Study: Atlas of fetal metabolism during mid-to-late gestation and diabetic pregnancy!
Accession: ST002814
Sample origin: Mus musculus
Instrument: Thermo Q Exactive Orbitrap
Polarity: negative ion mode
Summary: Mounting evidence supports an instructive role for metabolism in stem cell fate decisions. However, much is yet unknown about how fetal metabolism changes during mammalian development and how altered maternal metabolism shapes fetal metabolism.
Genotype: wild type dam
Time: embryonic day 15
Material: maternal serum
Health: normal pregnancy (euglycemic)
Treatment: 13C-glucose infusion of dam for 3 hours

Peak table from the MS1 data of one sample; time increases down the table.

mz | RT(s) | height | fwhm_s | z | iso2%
182.930 | 254 | 4.8e4 | 78 | - | -
299.123 | 254 | 4.7e4 | 25 | - | -
326.123 | 254 | 4.3e4 | 54 | - | -
198.023 | 254 | 3.7e4 | 31 | - | -
188.985 | 254 | 3.5e4 | 16 | - | -
181.022 | 254 | 3.5e4 | 25 | - | -
261.021 | 254 | 3.4e4 | 19 | - | -
435.087 | 254 | 3.4e4 | 16 | - | -
350.107 | 254 | 3.4e4 | 41 | - | -
425.094 | 254 | 3.1e4 | 28 | - | -
278.070 | 254 | 2.2e4 | 19 | - | -
185.117 | 254 | 1.8e4 | 37 | - | -
193.061 | 257 | 3.0e5 | 25 | - | -
239.039 | 257 | 1.8e5 | 32 | - | -
103.026 | 257 | 1.0e5 | 32 | - | -
200.060 | 257 | 8.8e4 | 31 | - | -
174.039 | 257 | 7.8e4 | 31 | - | -
190.058 | 257 | 6.8e4 | 29 | - | -
179.054 | 257 | 6.7e4 | 28 | - | -
93.037 | 257 | 6.4e4 | 29 | - | -
454.147 | 257 | 5.6e4 | 22 | - | -
341.078 | 257 | 5.1e4 | 22 | - | -
184.893 | 257 | 4.0e4 | 195 | - | -
267.058 | 257 | 3.4e4 | 22 | - | -
187.067 | 257 | 3.4e4 | 12 | - | -
74.023 | 257 | 3.4e4 | 34 | - | -
210.079 | 257 | 3.0e4 | 70 | - | -
297.133 | 257 | 2.6e4 | 19 | - | -
189.047 | 260 | 5.8e5 | 25 | - | -
189.055 | 260 | 4.0e5 | 29 | 1 | 75
233.082 | 260 | 3.0e5 | 25 | 1 | 55
90.003 | 260 | 2.6e5 | 25 | - | -
71.012 | 260 | 2.5e5 | 57 | - | -
188.050 | 260 | 1.4e5 | 25 | - | -
93.034 | 260 | 1.1e5 | 25 | - | -
236.092 | 260 | 8.7e4 | 25 | - | -
232.086 | 260 | 8.3e4 | 25 | - | -
191.070 | 260 | 5.3e4 | 19 | - | -
317.016 | 260 | 5.0e4 | 32 | - | -
167.064 | 260 | 4.4e4 | 44 | - | -
118.029 | 260 | 3.9e4 | 22 | - | -
411.107 | 260 | 3.6e4 | 34 | - | -
166.029 | 260 | 3.5e4 | 210 | - | -
160.039 | 260 | 3.4e4 | 28 | - | -
338.078 | 260 | 3.1e4 | 47 | - | -
481.191 | 260 | 2.8e4 | 22 | - | -
203.070 | 260 | 2.8e4 | 22 | - | -
119.042 | 260 | 2.4e4 | 41 | - | -
92.042 | 263 | 5.4e5 | 25 | - | -
89.027 | 263 | 4.1e5 | 28 | - | -
89.018 | 263 | 3.1e5 | 44 | - | -
263.022 | 263 | 2.6e5 | 22 | - | -
89.027 | 263 | 2.4e5 | 35 | - | -
221.011 | 263 | 1.7e5 | 25 | - | -
182.936 | 263 | 1.3e5 | 119 | - | -
224.021 | 263 | 1.1e5 | 25 | - | -
157.011 | 263 | 1.1e5 | 25 | - | -
115.019 | 263 | 8.7e4 | 32 | - | -
115.002 | 263 | 8.0e4 | 16 | - | -
103.051 | 263 | 7.4e4 | 44 | - | -
92.037 | 263 | 7.0e4 | 29 | - | -
328.044 | 263 | 5.6e4 | 32 | - | -
187.023 | 263 | 4.7e4 | 29 | - | -
184.932 | 263 | 4.6e4 | 141 | - | -
413.166 | 263 | 4.2e4 | 25 | - | -
300.109 | 263 | 2.2e4 | 19 | - | -
288.985 | 267 | 4.6e5 | 25 | 1 | -
89.028 | 267 | 3.5e5 | 26 | - | -
226.082 | 267 | 2.6e5 | 32 | - | -
270.974 | 267 | 2.1e5 | 25 | - | -
130.069 | 267 | 1.8e5 | 32 | - | -
250.037 | 267 | 1.6e5 | 47 | - | -
192.066 | 267 | 1.5e5 | 22 | - | -
91.006 | 267 | 1.3e5 | 19 | - | -
291.995 | 267 | 1.3e5 | 28 | - | -
188.059 | 267 | 1.1e5 | 25 | - | -
287.988 | 267 | 1.1e5 | 25 | - | -
358.149 | 267 | 1.0e5 | 16 | - | -
182.896 | 267 | 9.2e4 | 32 | - | -
110.034 | 267 | 8.7e4 | 38 | - | -
236.084 | 267 | 7.9e4 | 32 | - | -
273.984 | 267 | 7.8e4 | 22 | - | -
279.038 | 267 | 6.6e4 | 32 | - | -
164.034 | 267 | 6.5e4 | 32 | - | -
269.978 | 267 | 6.4e4 | 22 | - | -
154.946 | 267 | 6.3e4 | 23 | - | -
215.052 | 267 | 6.3e4 | 41 | - | -
238.091 | 267 | 5.8e4 | 35 | - | -
346.117 | 267 | 5.4e4 | 29 | - | -
336.897 | 267 | 4.9e4 | 142 | - | -
223.038 | 267 | 4.6e4 | 32 | - | -
238.042 | 267 | 4.6e4 | 38 | - | -
193.040 | 267 | 4.5e4 | 29 | - | -
381.201 | 267 | 4.1e4 | 157 | - | -
229.081 | 267 | 4.1e4 | 19 | - | -
133.030 | 267 | 3.8e4 | 35 | - | -
241.101 | 267 | 3.7e4 | 32 | - | -
333.092 | 267 | 3.2e4 | 19 | - | -
243.122 | 267 | 3.0e4 | 47 | - | -
89.017 | 270 | 3.3e5 | 19 | - | -
170.995 | 270 | 2.3e5 | 133 | - | -
291.088 | 270 | 2.2e5 | 19 | 1 | -
387.075 | 270 | 1.7e5 | 16 | - | -
219.076 | 270 | 1.4e5 | 26 | 1 | -
130.046 | 270 | 1.3e5 | 13 | - | -
92.026 | 270 | 1.1e5 | 29 | - | -
374.155 | 270 | 1.1e5 | 22 | 1 | -
192.032 | 270 | 9.5e4 | 29 | - | -
229.047 | 270 | 8.9e4 | 16 | - | -
253.037 | 270 | 7.7e4 | 23 | - | -
192.997 | 270 | 7.7e4 | 28 | - | -
174.075 | 270 | 7.4e4 | 32 | - | -
142.085 | 270 | 7.0e4 | 41 | - | -
162.021 | 270 | 6.8e4 | 29 | - | -
237.089 | 270 | 6.4e4 | 75 | - | -
131.083 | 270 | 6.2e4 | 35 | - | -
290.091 | 270 | 6.1e4 | 13 | - | -
181.016 | 270 | 5.7e4 | 13 | - | -
294.098 | 270 | 5.5e4 | 13 | - | -
149.054 | 270 | 5.2e4 | 22 | - | -
92.046 | 270 | 5.0e4 | 29 | - | -
390.085 | 270 | 5.0e4 | 16 | - | -
94.048 | 270 | 4.8e4 | 32 | - | -
386.079 | 270 | 4.7e4 | 19 | - | -
211.007 | 270 | 4.4e4 | 22 | - | -
145.012 | 270 | 4.3e4 | 38 | - | -
213.112 | 270 | 4.3e4 | 50 | - | -
343.061 | 270 | 3.9e4 | 13 | - | -
173.956 | 270 | 3.2e4 | 25 | - | -
166.109 | 270 | 2.6e4 | 123 | - | -
92.043 | 273 | 3.8e5 | 25 | - | -
207.076 | 273 | 2.8e5 | 19 | 1 | -
324.165 | 273 | 2.8e5 | 19 | - | -
172.956 | 273 | 2.5e5 | 35 | - | -
130.102 | 273 | 1.8e5 | 16 | - | -
161.044 | 273 | 1.8e5 | 35 | - | -
90.036 | 273 | 1.8e5 | 22 | - | -
230.113 | 273 | 1.7e5 | 29 | - | -
90.018 | 273 | 1.5e5 | 13 | - | -
130.091 | 273 | 1.2e5 | 28 | - | -
78.994 | 273 | 6.9e4 | 32 | - | -
159.028 | 273 | 6.9e4 | 29 | - | -
375.021 | 273 | 6.8e4 | 22 | - | -
372.103 | 273 | 6.0e4 | 13 | - | -
130.065 | 273 | 5.7e4 | 10 | - | -
170.100 | 273 | 5.2e4 | 50 | - | -
130.075 | 273 | 5.0e4 | 22 | - | -
194.044 | 273 | 5.0e4 | 22 | - | -
144.044 | 273 | 4.7e4 | 26 | - | -
396.069 | 273 | 4.7e4 | 16 | - | -
165.030 | 273 | 4.5e4 | 41 | - | -
339.048 | 273 | 4.3e4 | 13 | - | -
236.076 | 273 | 4.1e4 | 19 | - | -
315.054 | 273 | 4.0e4 | 26 | - | -
166.060 | 273 | 3.9e4 | 53 | - | -
363.175 | 273 | 3.8e4 | 16 | - | -
151.038 | 273 | 3.6e4 | 28 | - | -
226.074 | 273 | 3.4e4 | 13 | - | -
387.149 | 273 | 3.3e4 | 13 | - | -
182.944 | 273 | 3.2e4 | 25 | - | -
276.090 | 273 | 3.2e4 | 29 | - | -
199.090 | 273 | 3.1e4 | 22 | - | -
89.001 | 276 | 5.5e5 | 38 | - | -
88.999 | 276 | 2.2e5 | 22 | - | -
197.020 | 276 | 1.8e5 | 29 | - | -
202.107 | 276 | 1.6e5 | 41 | - | -
336.071 | 276 | 1.3e5 | 53 | 1 | -
92.027 | 276 | 1.0e5 | 38 | - | -
304.051 | 276 | 9.9e4 | 19 | - | -
74.023 | 276 | 9.4e4 | 53 | - | -
184.060 | 276 | 8.9e4 | 84 | - | -
270.100 | 276 | 8.2e4 | 26 | - | -
347.109 | 276 | 7.0e4 | 29 | - | -
144.974 | 276 | 6.8e4 | 56 | - | -
348.089 | 276 | 6.5e4 | 32 | - | -
217.051 | 276 | 6.1e4 | 26 | - | -
151.005 | 276 | 6.1e4 | 19 | - | -
322.113 | 276 | 5.5e4 | 13 | - | -
154.060 | 276 | 4.4e4 | 38 | - | -
170.078 | 276 | 4.3e4 | 35 | - | -
155.044 | 276 | 3.9e4 | 38 | - | -
193.142 | 276 | 3.9e4 | 16 | - | -
393.070 | 276 | 3.6e4 | 32 | - | -
226.107 | 276 | 3.5e4 | 160 | - | -
297.044 | 276 | 2.8e4 | 26 | - | -
220.117 | 276 | 2.8e4 | 32 | - | -
292.102 | 276 | 2.5e4 | 19 | - | -
130.125 | 279 | 1.6e5 | 35 | - | -
160.096 | 279 | 1.6e5 | 28 | - | -
130.101 | 279 | 1.5e5 | 26 | - | -
158.117 | 279 | 1.5e5 | 35 | - | -
301.999 | 279 | 5.4e4 | 19 | - | -
169.016 | 279 | 4.8e4 | 19 | - | -
334.043 | 279 | 4.3e4 | 19 | - | -
253.091 | 279 | 3.9e4 | 22 | - | -
220.060 | 279 | 3.2e4 | 22 | - | -
96.007 | 279 | 3.1e4 | 128 | - | -
160.948 | 279 | 2.8e4 | 37 | - | -
148.006 | 279 | 2.7e4 | 22 | - | -
291.039 | 279 | 2.5e4 | 25 | - | -
